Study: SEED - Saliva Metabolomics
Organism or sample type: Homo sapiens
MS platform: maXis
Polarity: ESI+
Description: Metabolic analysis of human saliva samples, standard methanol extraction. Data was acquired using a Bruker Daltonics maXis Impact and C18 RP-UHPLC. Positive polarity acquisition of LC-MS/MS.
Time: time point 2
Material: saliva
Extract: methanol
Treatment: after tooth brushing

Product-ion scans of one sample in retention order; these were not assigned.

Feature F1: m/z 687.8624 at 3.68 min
70.0654 : 408; 86.0968 : 659; 155.0806 : 372; 171.0757 : 587; 183.1482 : 2143; 185.1637 : 454; 189.0873 : 1058; 189.1225 : 490; 211.1435 : 2401; 226.1171 : 322; 229.1544 : 568; 284.1592 : 5815; 285.1602 : 601; 286.1743 : 9999; 287.1783 : 1134; 302.1700 : 3584; 303.1729 : 560; 373.2421 : 608; 383.2280 : 399; 385.2436 : 338; 401.2368 : 1604; 480.2806 : 947; 631.3211 : 316; 687.8616 : 5161

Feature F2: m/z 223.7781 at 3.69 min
83.0601 : 1717; 91.0533 : 690; 93.0446 : 1127; 95.0585 : 713; 107.0495 : 973; 110.0711 : 9999; 111.0709 : 583; 119.0493 : 493; 120.0553 : 445; 123.0402 : 327; 136.0764 : 650; 140.0809 : 359; 156.0741 : 382; 162.1027 : 603; 175.1158 : 382; 202.1083 : 414

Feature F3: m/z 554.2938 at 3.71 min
70.0656 : 3806; 120.0805 : 6049; 126.0546 : 3320; 127.0858 : 1578; 155.0816 : 2873; 167.1172 : 2130; 172.1105 : 1263; 181.1142 : 4111; 195.1118 : 8671; 212.1020 : 2058; 219.1473 : 3918; 244.1311 : 5795; 264.1689 : 1321; 279.1324 : 9999; 280.1353 : 1681; 292.1623 : 3591; 341.1801 : 3488; 342.1843 : 1254; 361.2220 : 2375; 376.1849 : 4648; 377.1880 : 1333; 389.2159 : 9853; 390.2194 : 2766; 438.2321 : 2408; 472.2508 : 2033; 473.2384 : 2971; 486.2723 : 1805; 535.2849 : 1417

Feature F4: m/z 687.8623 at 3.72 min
70.0658 : 706; 126.0539 : 672; 127.0865 : 805; 155.0813 : 650; 183.1499 : 1268; 189.0881 : 459; 198.1235 : 466; 211.1432 : 730; 226.1179 : 792; 229.1544 : 937; 244.1271 : 496; 252.1325 : 478; 268.1392 : 831; 284.1589 : 3178; 285.1627 : 452; 286.1753 : 5034; 287.1755 : 618; 302.1692 : 1557; 383.2238 : 510; 401.2379 : 1072; 480.2773 : 1265; 481.2814 : 886; 496.7526 : 768; 618.3008 : 785; 631.3231 : 1034; 631.8220 : 510; 679.3578 : 471; 687.8615 : 9999

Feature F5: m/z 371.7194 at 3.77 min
70.0659 : 1889; 72.0814 : 487; 84.0830 : 383; 86.0966 : 3183; 106.0491 : 1659; 107.0543 : 332; 110.0716 : 1125; 127.0857 : 1243; 129.1019 : 329; 142.0865 : 2365; 170.0586 : 959; 183.1489 : 9999; 184.1525 : 970; 185.1634 : 908; 187.1067 : 8388; 188.1082 : 544; 211.1439 : 7006; 212.1462 : 1411; 215.1021 : 1234; 282.2179 : 329; 310.2109 : 549; 312.1518 : 1258; 313.1557 : 362

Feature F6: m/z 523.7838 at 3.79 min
70.0655 : 1389; 86.0966 : 770; 98.0598 : 746; 116.0703 : 2881; 120.0804 : 9999; 121.0840 : 1321; 126.0549 : 2514; 143.1178 : 4201; 167.1179 : 1183; 171.1123 : 2429; 195.1122 : 3933; 198.1225 : 674; 226.1171 : 3510; 227.1029 : 1322; 245.1286 : 863; 292.1652 : 991; 309.1906 : 795; 323.1691 : 2112; 341.1807 : 1522; 342.1793 : 808; 389.2159 : 1174; 392.2283 : 746; 415.2295 : 908; 420.2234 : 1721; 438.2324 : 4235; 439.2328 : 2510; 512.2838 : 816; 517.2742 : 1284

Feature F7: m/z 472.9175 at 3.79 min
70.0640 : 1420; 84.0434 : 2016; 84.0808 : 3701; 86.0961 : 5834; 101.0701 : 1194; 102.0541 : 1946; 110.0704 : 1360; 120.0803 : 2218; 129.1015 : 6445; 130.0871 : 4807; 147.1128 : 3903; 157.1333 : 9999; 158.1360 : 1632; 167.1169 : 1188; 173.0919 : 1578; 181.0592 : 1998; 185.1034 : 2040; 185.1275 : 1200; 226.0817 : 1449; 227.0636 : 1998; 237.1346 : 7265; 240.1340 : 1573; 244.0925 : 1384; 254.1610 : 4357; 258.1440 : 3986; 276.1522 : 2253; 350.2176 : 4050; 387.1854 : 1236

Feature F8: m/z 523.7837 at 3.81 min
70.0657 : 2185; 98.0597 : 808; 116.0701 : 3715; 120.0802 : 9999; 121.0836 : 1061; 126.0547 : 1798; 143.1175 : 4804; 167.1164 : 1208; 171.1118 : 1808; 181.1152 : 698; 195.1123 : 3198; 198.1225 : 754; 226.1174 : 3542; 227.1043 : 867; 292.1642 : 1315; 295.1758 : 701; 309.1905 : 920; 323.1685 : 1651; 341.1784 : 1254; 342.1790 : 856; 389.2159 : 1365; 392.2256 : 752; 415.2319 : 698; 420.2204 : 897; 438.2330 : 3823; 439.2327 : 1654; 512.2847 : 847; 517.2719 : 1222

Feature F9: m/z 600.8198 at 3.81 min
70.0653 : 5224; 116.0708 : 9999; 126.0547 : 3574; 127.0867 : 3154; 155.0812 : 8359; 167.1177 : 2697; 195.1114 : 5400; 212.1026 : 5869; 226.1178 : 9208; 227.1031 : 2485; 285.1568 : 5048; 297.1904 : 7900; 323.1706 : 5659; 325.1854 : 2387; 333.6831 : 6840; 334.1845 : 4160; 341.1802 : 3769; 359.1674 : 3701; 382.2072 : 4223; 420.2213 : 3811; 438.2328 : 7031; 444.2563 : 6347; 472.2519 : 7289; 473.2569 : 2732; 517.2730 : 2297; 535.2838 : 5366; 536.2828 : 2690; 569.3040 : 7450

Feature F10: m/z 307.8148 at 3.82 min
83.0598 : 421; 84.0813 : 409; 91.0536 : 516; 93.0446 : 390; 103.0532 : 1034; 110.0712 : 9999; 111.0738 : 733; 112.0868 : 752; 120.0805 : 3227; 129.1023 : 941; 136.0752 : 1798; 150.0661 : 619; 155.0944 : 406; 176.1163 : 1266; 178.0617 : 312; 179.0919 : 339; 225.0978 : 467; 231.1241 : 950; 239.1124 : 438; 243.1074 : 398; 258.1011 : 377; 279.1071 : 1038

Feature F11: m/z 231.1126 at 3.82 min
70.0680 : 534; 81.0431 : 433; 82.0508 : 302; 83.0601 : 713; 84.0811 : 1001; 93.0452 : 825; 103.0526 : 679; 110.0711 : 9999; 111.0753 : 414; 120.0570 : 456; 120.0816 : 1311; 123.0536 : 504; 136.0502 : 396; 136.0750 : 650; 138.0675 : 735; 148.0850 : 452; 158.0707 : 321; 176.0848 : 422; 189.1219 : 314; 194.0923 : 556; 202.1050 : 896

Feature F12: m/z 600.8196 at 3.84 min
70.0652 : 6713; 116.0703 : 9999; 120.0803 : 2732; 126.0542 : 4018; 127.0858 : 5497; 155.0801 : 8910; 172.1097 : 2961; 195.1117 : 4609; 212.1016 : 7963; 212.1382 : 2722; 226.1172 : 9521; 227.1010 : 3715; 240.1689 : 2915; 285.1557 : 5048; 297.1902 : 7206; 323.1700 : 4511; 333.6831 : 6005; 334.1844 : 2851; 341.1806 : 3496; 382.2094 : 3069; 420.2242 : 3332; 438.2337 : 8427; 439.2325 : 3076; 444.2552 : 5859; 472.2544 : 8217; 517.2731 : 3542; 535.2817 : 6171; 569.3015 : 7753

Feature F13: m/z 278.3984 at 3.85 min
70.0656 : 3054; 83.0603 : 1616; 84.0442 : 3127; 86.0986 : 1085; 93.0436 : 1029; 95.0597 : 845; 98.0607 : 1197; 102.0545 : 1163; 110.0710 : 9999; 111.0741 : 822; 112.0856 : 2534; 113.0708 : 906; 115.0837 : 867; 120.0811 : 878; 130.0986 : 878; 156.0772 : 806; 157.1087 : 1034; 158.0909 : 1063; 175.1166 : 3181; 190.0616 : 1152; 199.1093 : 1291; 207.0849 : 917; 225.0979 : 1846; 241.1297 : 1919; 243.1490 : 1241; 258.1570 : 1091; 268.1389 : 945; 269.1232 : 1068

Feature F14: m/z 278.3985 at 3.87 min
70.0657 : 2802; 84.0448 : 2003; 86.0968 : 810; 93.0441 : 1077; 95.0604 : 980; 98.0634 : 774; 102.0549 : 1034; 110.0705 : 9999; 112.0861 : 3291; 115.0860 : 922; 116.0698 : 753; 130.0976 : 738; 140.0815 : 840; 156.1144 : 876; 158.0912 : 1525; 162.0674 : 861; 175.1198 : 1971; 181.0945 : 699; 183.1233 : 638; 190.0593 : 1805; 197.1288 : 695; 207.0854 : 843; 209.0937 : 771; 215.1425 : 670; 225.0975 : 1333; 241.1274 : 1388; 243.1477 : 1084; 269.1214 : 1611

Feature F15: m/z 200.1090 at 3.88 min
70.0649 : 699; 72.0809 : 366; 81.0453 : 1197; 82.0538 : 970; 83.0596 : 1388; 84.0655 : 494; 84.0801 : 2025; 91.0547 : 3459; 93.0454 : 1629; 95.0607 : 1027; 107.0477 : 485; 108.0550 : 585; 109.0643 : 528; 110.0712 : 9999; 111.0765 : 1141; 116.0698 : 371; 119.0487 : 1269; 120.0527 : 1045; 122.0684 : 551; 124.0688 : 846; 135.0671 : 561; 136.0743 : 4126; 137.0783 : 565; 150.0644 : 604; 155.0916 : 371; 158.0935 : 461; 162.1029 : 413; 190.0927 : 361

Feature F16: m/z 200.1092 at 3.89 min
70.0657 : 1970; 72.0813 : 710; 82.0524 : 1319; 83.0600 : 1639; 84.0813 : 1763; 91.0534 : 3525; 93.0442 : 1658; 94.0527 : 319; 95.0610 : 1296; 107.0488 : 778; 108.0555 : 319; 109.0627 : 421; 110.0714 : 9999; 111.0740 : 481; 118.0608 : 402; 119.0484 : 996; 120.0557 : 594; 122.0700 : 707; 124.0672 : 361; 135.0665 : 361; 136.0764 : 1293; 146.9506 : 387; 175.1141 : 380

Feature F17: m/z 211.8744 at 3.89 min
70.0657 : 1036; 77.0392 : 719; 78.0427 : 301; 83.0594 : 350; 84.0806 : 2207; 93.0445 : 476; 95.0596 : 416; 98.0597 : 599; 103.0545 : 1252; 105.0335 : 9999; 106.0368 : 738; 110.0712 : 5414; 111.0743 : 380; 120.0796 : 3689; 121.0838 : 506; 130.0853 : 301; 136.0499 : 325; 149.0596 : 3994; 150.0613 : 1034; 176.0812 : 405; 176.1183 : 364

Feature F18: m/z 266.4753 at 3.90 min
70.0643 : 683; 81.0467 : 396; 83.0605 : 903; 84.0813 : 1633; 91.0533 : 624; 93.0453 : 739; 110.0712 : 9999; 112.0870 : 363; 119.0480 : 610; 120.0556 : 368; 121.0384 : 430; 122.0714 : 644; 124.0685 : 467; 130.0859 : 725; 131.0009 : 868; 136.0747 : 3430; 139.0969 : 405; 149.0137 : 438; 150.0654 : 357; 157.1097 : 489; 162.1019 : 371; 193.0965 : 705; 202.1037 : 416; 204.1234 : 348; 207.1235 : 1268; 235.1174 : 352; 249.1444 : 824; 258.1007 : 436

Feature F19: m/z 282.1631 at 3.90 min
70.0658 : 2663; 83.0599 : 746; 84.0812 : 3718; 93.0462 : 603; 95.0607 : 840; 103.0562 : 529; 110.0711 : 9999; 111.0747 : 1058; 112.0863 : 1122; 116.0917 : 415; 120.0800 : 4887; 129.1014 : 1305; 130.0841 : 554; 136.0770 : 648; 157.1078 : 1186; 158.0944 : 761; 165.1278 : 470; 166.0619 : 558; 174.1327 : 865; 176.1180 : 2318; 186.1287 : 618; 194.0925 : 756; 207.1132 : 648; 212.1202 : 425; 257.1344 : 391; 258.1451 : 613; 268.1765 : 875; 269.1797 : 391

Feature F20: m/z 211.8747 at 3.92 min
70.0648 : 2264; 77.0397 : 903; 82.0528 : 467; 83.0606 : 2440; 84.0435 : 567; 84.0811 : 5078; 85.0851 : 672; 91.0551 : 1092; 93.0448 : 1693; 95.0593 : 446; 98.0592 : 565; 103.0535 : 2346; 105.0335 : 6142; 106.0378 : 695; 110.0709 : 9999; 111.0741 : 1012; 112.0853 : 903; 115.0856 : 441; 120.0802 : 6513; 121.0830 : 453; 129.1022 : 576; 130.0876 : 597; 136.0747 : 506; 149.0601 : 1705; 174.1338 : 511; 175.0962 : 660; 176.0811 : 856; 181.1326 : 422

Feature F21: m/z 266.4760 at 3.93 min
70.0654 : 646; 81.0460 : 388; 83.0610 : 1216; 84.0806 : 1648; 91.0547 : 699; 93.0455 : 576; 95.0592 : 677; 110.0711 : 9999; 111.0744 : 798; 112.0874 : 520; 119.0496 : 1194; 120.0578 : 482; 122.0683 : 404; 129.1010 : 822; 130.0856 : 597; 131.0016 : 822; 136.0753 : 3405; 137.0786 : 466; 139.0970 : 737; 162.1009 : 804; 190.0968 : 608; 193.0956 : 538; 195.0850 : 474; 207.1238 : 1200; 217.1064 : 367; 232.1139 : 579; 235.1171 : 584; 249.1454 : 857

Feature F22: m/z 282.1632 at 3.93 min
70.0663 : 2123; 83.0612 : 1080; 84.0442 : 996; 84.0812 : 3340; 100.1113 : 2617; 103.0539 : 687; 110.0716 : 9999; 111.0734 : 619; 112.0876 : 1725; 120.0811 : 6132; 121.0857 : 716; 129.1009 : 1485; 130.0856 : 1599; 138.1266 : 1783; 148.0852 : 724; 157.1077 : 2678; 166.1218 : 1432; 174.1322 : 850; 176.0804 : 691; 176.1171 : 3098; 184.1356 : 1038; 249.1365 : 607; 257.1381 : 770; 263.2091 : 644; 265.2256 : 2486; 268.1059 : 984; 271.1710 : 720; 280.2375 : 615

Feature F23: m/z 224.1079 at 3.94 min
70.0658 : 533; 81.0456 : 557; 82.0530 : 433; 83.0602 : 1176; 91.0546 : 1456; 93.0442 : 1127; 107.0497 : 1237; 109.0624 : 404; 110.0712 : 9999; 111.0724 : 732; 112.0859 : 370; 119.0489 : 1338; 120.0546 : 474; 122.0699 : 430; 123.0447 : 401; 124.0684 : 442; 136.0752 : 1677; 152.0824 : 826; 167.0939 : 326; 179.0936 : 471; 197.1022 : 510; 202.1076 : 848

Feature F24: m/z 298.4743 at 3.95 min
70.0651 : 416; 83.0603 : 636; 91.0551 : 353; 93.0445 : 1160; 95.0593 : 359; 110.0711 : 9999; 111.0738 : 586; 112.0860 : 305; 123.0529 : 447; 124.0677 : 502; 136.0754 : 1195; 152.0805 : 636; 167.0938 : 314; 179.0922 : 524; 197.1017 : 768; 202.1081 : 449; 225.0980 : 671; 258.0973 : 380

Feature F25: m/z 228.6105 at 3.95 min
82.0531 : 446; 83.0615 : 1161; 93.0446 : 1183; 95.0602 : 397; 110.0712 : 9999; 111.0735 : 760; 156.0770 : 598; 176.0814 : 446

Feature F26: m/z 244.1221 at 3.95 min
110.0709 : 2092; 115.0545 : 2131; 116.0615 : 3347; 117.0575 : 548; 133.0877 : 601; 151.0309 : 760; 153.0303 : 890; 168.0568 : 9999; 169.0602 : 1442; 170.0539 : 3825

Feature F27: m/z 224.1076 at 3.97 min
70.0655 : 494; 81.0442 : 498; 82.0533 : 426; 83.0606 : 1129; 91.0538 : 1631; 93.0448 : 1073; 107.0486 : 937; 108.0539 : 450; 110.0710 : 9999; 111.0735 : 414; 112.0872 : 362; 119.0492 : 486; 120.0547 : 305; 122.0702 : 406; 123.0524 : 382; 124.0679 : 491; 136.0746 : 1875; 152.0805 : 489; 177.0758 : 352; 179.0913 : 478; 197.1022 : 600; 202.1072 : 592

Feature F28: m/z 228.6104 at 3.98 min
81.0440 : 465; 83.0604 : 2005; 84.0419 : 392; 84.0807 : 1357; 93.0455 : 1059; 95.0599 : 607; 108.0571 : 342; 109.0619 : 307; 110.0712 : 9999; 111.0737 : 987; 120.0553 : 399; 122.0717 : 351; 125.0161 : 323; 138.0656 : 446; 152.0805 : 411; 156.0745 : 1304; 175.0987 : 329; 194.0919 : 313; 197.1021 : 383; 202.1061 : 411; 225.0956 : 411

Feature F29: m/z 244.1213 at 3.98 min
93.0452 : 401; 110.0709 : 3291; 111.0755 : 607; 115.0544 : 1535; 116.0606 : 1858; 120.0780 : 506; 133.0881 : 899; 151.0297 : 955; 153.0298 : 431; 168.0562 : 9999; 169.0600 : 1067; 170.0544 : 4289; 176.1147 : 423

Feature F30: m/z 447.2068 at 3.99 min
70.0644 : 679; 83.0598 : 433; 87.0427 : 436; 89.0599 : 2317; 110.0708 : 9999; 111.0755 : 838; 113.0729 : 520; 129.1004 : 862; 133.0860 : 2793; 152.0806 : 904; 167.0883 : 540; 173.1258 : 655; 177.1116 : 963; 195.1196 : 412; 197.1041 : 1930; 202.1067 : 883; 207.0891 : 720; 208.0723 : 658; 225.0985 : 2241; 226.1049 : 713; 242.1238 : 450; 247.1321 : 616; 258.0962 : 1243; 275.1223 : 942; 277.1428 : 509; 314.1310 : 499; 315.1334 : 561; 378.6768 : 693

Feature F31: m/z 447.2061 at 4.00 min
70.0657 : 784; 83.0600 : 633; 84.0805 : 455; 89.0604 : 533; 110.0702 : 9999; 113.0735 : 436; 120.0807 : 593; 127.0860 : 399; 133.0873 : 480; 138.0650 : 514; 167.0936 : 496; 173.1273 : 762; 179.0920 : 436; 195.0876 : 668; 197.1025 : 1211; 202.1095 : 973; 207.0837 : 471; 208.0717 : 430; 225.0956 : 2347; 247.1281 : 728; 258.0970 : 1035; 275.1246 : 985; 276.1288 : 420; 277.1375 : 599; 314.1370 : 687; 326.1334 : 646; 364.1676 : 402; 378.6770 : 408

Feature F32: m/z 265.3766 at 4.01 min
82.0534 : 499; 83.0616 : 733; 84.0805 : 832; 93.0442 : 1084; 95.0596 : 671; 103.0534 : 753; 107.0484 : 406; 109.0641 : 521; 110.0709 : 9999; 111.0740 : 882; 112.0858 : 441; 119.0492 : 431; 120.0807 : 1720; 129.1001 : 414; 131.0005 : 411; 136.0760 : 1313; 149.0108 : 424; 152.0809 : 646; 156.0748 : 606; 165.0760 : 431; 167.0922 : 479; 176.1167 : 503; 197.1029 : 371; 207.1226 : 366; 231.1231 : 683

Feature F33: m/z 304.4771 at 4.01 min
83.0604 : 603; 84.0804 : 474; 93.0462 : 585; 102.0536 : 348; 110.0706 : 9999; 111.0733 : 612; 112.0871 : 679; 120.0802 : 2292; 129.1010 : 764; 136.0740 : 572; 137.0777 : 357; 138.0653 : 393; 149.0877 : 348; 162.0639 : 420; 176.0816 : 603; 176.1164 : 532; 179.0916 : 693; 189.0838 : 429; 192.0805 : 348; 197.1028 : 366; 202.1075 : 353; 224.1056 : 411; 225.0960 : 710; 231.1236 : 1416; 239.1152 : 402; 243.1083 : 340; 275.1238 : 366

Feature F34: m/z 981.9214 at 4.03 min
70.0653 : 2384; 115.0861 : 2593; 129.1010 : 2593; 155.0804 : 2335; 157.0963 : 3166; 198.1223 : 3064; 211.1418 : 4284; 219.1314 : 2973; 226.1163 : 9999; 283.1358 : 2357; 283.1731 : 2346; 297.1510 : 3518; 310.2094 : 5224; 337.1465 : 3208; 354.1736 : 4414; 380.2252 : 2270; 451.2585 : 2340; 528.3342 : 5288; 786.0706 : 3903; 786.4064 : 3491; 786.7396 : 2270; 884.7861 : 4953; 885.1252 : 6118; 885.4552 : 4997; 885.7933 : 2795; 914.9825 : 2389; 915.4871 : 2362; 915.9868 : 2265

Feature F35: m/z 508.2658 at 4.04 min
70.0650 : 1876; 84.0443 : 1258; 84.0809 : 2441; 86.0963 : 3086; 102.0550 : 959; 110.0720 : 1365; 115.0853 : 2099; 120.0799 : 2148; 129.1012 : 9999; 130.1048 : 970; 136.0740 : 1130; 157.1327 : 5126; 158.0919 : 1215; 175.1181 : 1098; 197.1254 : 1673; 213.0855 : 1221; 215.1360 : 1008; 226.1240 : 928; 237.1320 : 1705; 240.1321 : 1822; 254.1589 : 1317; 258.1462 : 1135; 259.1400 : 1119; 261.1552 : 928; 276.1650 : 7450; 277.1661 : 1130; 350.2123 : 1391; 462.2334 : 981

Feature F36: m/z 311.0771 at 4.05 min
92.0489 : 1764; 108.0433 : 3303; 127.0497 : 370; 141.0513 : 394; 154.0595 : 1006; 155.0669 : 709; 156.0093 : 3935; 156.0749 : 9999; 157.0779 : 682; 173.0565 : 807; 218.0199 : 1083; 230.0772 : 524; 245.1001 : 1388; 311.0766 : 2153

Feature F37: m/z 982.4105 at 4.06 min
86.0957 : 3635; 127.0859 : 1186; 155.0813 : 1240; 183.1464 : 3278; 185.1600 : 1406; 211.1408 : 5927; 212.1446 : 1114; 213.1572 : 3342; 219.1306 : 7553; 226.1161 : 3278; 245.0728 : 2470; 282.2172 : 1136; 310.2077 : 7582; 311.2111 : 1554; 318.1981 : 1738; 340.1475 : 1478; 360.0977 : 1853; 423.2903 : 2964; 442.1453 : 1211; 455.1710 : 5468; 528.3326 : 9999; 529.3329 : 3776; 541.2173 : 1904; 584.2128 : 2355; 699.2322 : 4948; 718.2866 : 1150; 798.2997 : 3393; 799.3084 : 1760

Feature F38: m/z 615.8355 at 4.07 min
84.0442 : 1888; 86.0960 : 1925; 110.0682 : 1236; 112.0870 : 898; 115.0859 : 1359; 126.0515 : 1045; 127.0853 : 2091; 129.1002 : 3149; 130.0482 : 4458; 147.0742 : 8002; 155.0805 : 2312; 173.1272 : 9999; 174.1287 : 1550; 185.0968 : 886; 195.1121 : 996; 198.1164 : 849; 212.1364 : 1304; 226.1209 : 1518; 237.1306 : 1470; 244.1241 : 1488; 254.1578 : 1107; 260.1581 : 1710; 377.1990 : 978; 384.1965 : 1052; 386.2026 : 910; 454.2681 : 1802; 477.2594 : 1021; 556.7986 : 849

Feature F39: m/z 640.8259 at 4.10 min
70.0642 : 3134; 101.0674 : 725; 126.0524 : 1045; 127.0860 : 1009; 129.1001 : 1553; 136.0737 : 1367; 155.0781 : 1422; 157.0920 : 703; 167.1148 : 731; 186.1228 : 937; 188.1049 : 705; 195.1088 : 750; 198.1203 : 959; 212.1345 : 1293; 226.1155 : 2639; 252.1311 : 1993; 263.1339 : 9999; 264.1387 : 2103; 283.1361 : 1415; 283.1699 : 857; 323.1648 : 2627; 337.2188 : 648; 380.1856 : 620; 434.2664 : 720; 505.3015 : 1667; 533.3024 : 1789; 534.2993 : 1144; 585.2928 : 2206

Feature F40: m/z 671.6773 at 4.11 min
70.0651 : 4340; 84.0429 : 1368; 110.0700 : 1283; 115.0833 : 1662; 126.0536 : 2700; 127.0867 : 1265; 129.1008 : 3388; 155.0789 : 2378; 167.1144 : 1355; 195.1101 : 2217; 198.1197 : 1542; 212.1379 : 1185; 226.1146 : 4614; 252.1306 : 1175; 263.1346 : 9999; 264.1394 : 2025; 266.1066 : 1296; 283.1373 : 2856; 295.1733 : 1073; 323.1656 : 3271; 366.2065 : 997; 380.1898 : 1377; 466.2653 : 1368; 508.2835 : 1028; 573.7856 : 2324; 574.2846 : 1068; 585.2971 : 1019; 665.3543 : 1382

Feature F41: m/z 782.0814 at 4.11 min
70.0652 : 3654; 116.0691 : 4609; 126.0530 : 4018; 127.0844 : 4575; 129.0999 : 2715; 155.0800 : 7948; 167.1164 : 3227; 195.1093 : 5717; 198.1216 : 2646; 226.1156 : 9999; 261.1594 : 2685; 283.1364 : 4353; 309.6848 : 5141; 310.1851 : 3398; 323.1646 : 4975; 327.2071 : 2505; 341.1776 : 4394; 358.2075 : 3945; 380.2170 : 3095; 415.2105 : 3069; 420.2156 : 3335; 438.2253 : 6069; 535.2739 : 4182; 557.3009 : 2390; 614.3151 : 3835; 632.3259 : 4233; 729.3837 : 4877; 732.3636 : 2856

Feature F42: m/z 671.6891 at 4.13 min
70.0657 : 3718; 84.0806 : 585; 98.0606 : 573; 110.0712 : 1609; 115.0865 : 1589; 126.0536 : 1116; 127.0877 : 1230; 129.1034 : 1343; 155.0829 : 1717; 166.0874 : 741; 195.1124 : 1098; 198.1232 : 879; 209.0928 : 741; 212.1395 : 1478; 226.1194 : 3005; 252.1365 : 1000; 263.1384 : 9999; 264.1433 : 1583; 283.1397 : 1079; 283.1747 : 685; 295.1766 : 1251; 323.1720 : 1986; 380.1893 : 613; 573.7934 : 1886; 574.2949 : 1051; 622.3193 : 573; 664.8645 : 1806; 665.3627 : 1529

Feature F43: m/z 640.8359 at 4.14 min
70.0657 : 1493; 84.0813 : 1085; 98.0606 : 754; 101.0721 : 1191; 126.0554 : 950; 127.0886 : 943; 129.1028 : 1318; 136.0759 : 1518; 155.0836 : 1634; 166.0876 : 1326; 195.1121 : 812; 212.1406 : 1118; 226.1194 : 2407; 233.1299 : 1380; 252.1353 : 1092; 263.1394 : 9999; 264.1444 : 1700; 266.1148 : 794; 283.1387 : 1267; 283.1746 : 823; 323.1720 : 1667; 337.2209 : 779; 366.2143 : 987; 434.2748 : 801; 505.3138 : 881; 506.3139 : 787; 533.3094 : 1427; 585.3021 : 980

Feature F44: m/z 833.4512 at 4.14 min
70.0661 : 1495; 115.0872 : 1151; 116.0711 : 1243; 129.1026 : 1454; 155.0819 : 1313; 183.1490 : 2912; 186.1246 : 1009; 189.1229 : 1316; 195.1133 : 1276; 198.1245 : 1182; 211.1446 : 2688; 226.1188 : 4218; 227.1210 : 712; 244.1308 : 897; 283.1397 : 1183; 286.1764 : 9999; 287.1805 : 1435; 323.1737 : 1102; 337.1484 : 754; 338.2004 : 1214; 341.1816 : 1528; 354.1767 : 1034; 386.7274 : 1172; 420.2201 : 1083; 435.2528 : 788; 438.2358 : 1490; 451.2637 : 1100; 535.2859 : 791

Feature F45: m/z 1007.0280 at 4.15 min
70.0656 : 275; 115.0863 : 158; 126.0557 : 246; 127.0870 : 381; 129.1028 : 205; 155.0812 : 457; 195.1127 : 284; 198.1235 : 249; 204.0905 : 218; 226.1196 : 669; 252.1337 : 271; 263.1389 : 533; 283.1402 : 293; 297.1539 : 236; 323.1719 : 297; 354.1784 : 274; 373.1911 : 160; 380.1906 : 166; 454.1921 : 176; 568.2704 : 217; 583.2319 : 188; 585.3010 : 738; 586.3104 : 353; 698.2648 : 161; 727.3741 : 166; 973.1750 : 190; 973.8498 : 197; 1007.0286 : 9999

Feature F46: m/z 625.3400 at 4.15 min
70.0663 : 371; 120.0800 : 318; 155.0821 : 344; 226.1185 : 326; 338.2025 : 336; 386.7272 : 324; 393.9689 : 357; 455.9851 : 316; 475.9927 : 364; 477.9904 : 574; 540.0046 : 1016; 558.0176 : 453; 622.0279 : 9999; 623.0310 : 2320

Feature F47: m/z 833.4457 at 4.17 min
70.0661 : 2512; 115.0874 : 1026; 116.0713 : 1178; 120.0813 : 1156; 126.0539 : 1124; 127.0861 : 1028; 129.1028 : 2226; 155.0822 : 1603; 167.1174 : 956; 183.1483 : 2607; 186.1245 : 1216; 195.1124 : 1396; 211.1438 : 2788; 226.1178 : 4799; 244.1292 : 956; 283.1414 : 1344; 286.1755 : 9999; 287.1786 : 1316; 323.1701 : 1126; 341.1830 : 1288; 354.1742 : 1368; 380.2287 : 994; 386.7275 : 1742; 420.2199 : 1210; 435.2527 : 1008; 438.2303 : 1518; 451.2657 : 1268; 535.2867 : 1138

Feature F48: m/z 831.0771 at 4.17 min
70.0658 : 2671; 116.0702 : 2213; 126.0547 : 2741; 127.0869 : 1882; 129.1012 : 1474; 155.0815 : 2829; 167.1181 : 1781; 183.1490 : 3415; 186.1237 : 1365; 195.1127 : 1158; 198.1239 : 1474; 211.1448 : 2301; 226.1183 : 4992; 244.1305 : 2301; 283.1399 : 1805; 286.1762 : 9999; 287.1758 : 1308; 323.1721 : 2396; 324.1690 : 1242; 337.1494 : 1207; 341.1821 : 1935; 354.1774 : 1727; 380.2257 : 1295; 386.7269 : 2252; 420.2246 : 1798; 435.2519 : 1407; 438.2307 : 2600; 535.2814 : 1340

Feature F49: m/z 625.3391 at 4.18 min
393.9718 : 338; 475.9915 : 438; 477.9847 : 584; 540.0043 : 1248; 558.0178 : 443; 622.0256 : 9999; 623.0294 : 3027

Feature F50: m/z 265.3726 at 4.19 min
83.0587 : 701; 84.0797 : 743; 93.0426 : 762; 95.0592 : 796; 103.0506 : 784; 110.0690 : 9999; 111.0733 : 798; 120.0780 : 3398; 129.1011 : 496; 130.9999 : 608; 136.0737 : 462; 148.0830 : 412; 149.0077 : 443; 156.0729 : 1249; 162.0618 : 420; 176.0776 : 591; 176.1160 : 986; 194.0880 : 308; 195.0845 : 510; 197.0999 : 431; 202.1051 : 673; 212.1151 : 381; 221.1328 : 361; 225.0927 : 541; 231.1195 : 1174

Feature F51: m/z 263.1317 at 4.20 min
83.0594 : 1122; 84.0450 : 312; 84.0788 : 1843; 93.0437 : 1225; 93.0676 : 475; 103.0519 : 910; 110.0696 : 9999; 111.0724 : 471; 120.0533 : 458; 120.0786 : 4172; 121.0397 : 425; 130.9979 : 787; 136.0751 : 319; 156.0719 : 724; 164.0752 : 339; 175.0948 : 442; 176.0781 : 548; 176.1160 : 1540; 179.0898 : 412; 194.0875 : 335; 197.1026 : 329; 202.1089 : 399; 207.0847 : 409; 231.1206 : 1258; 232.1208 : 362
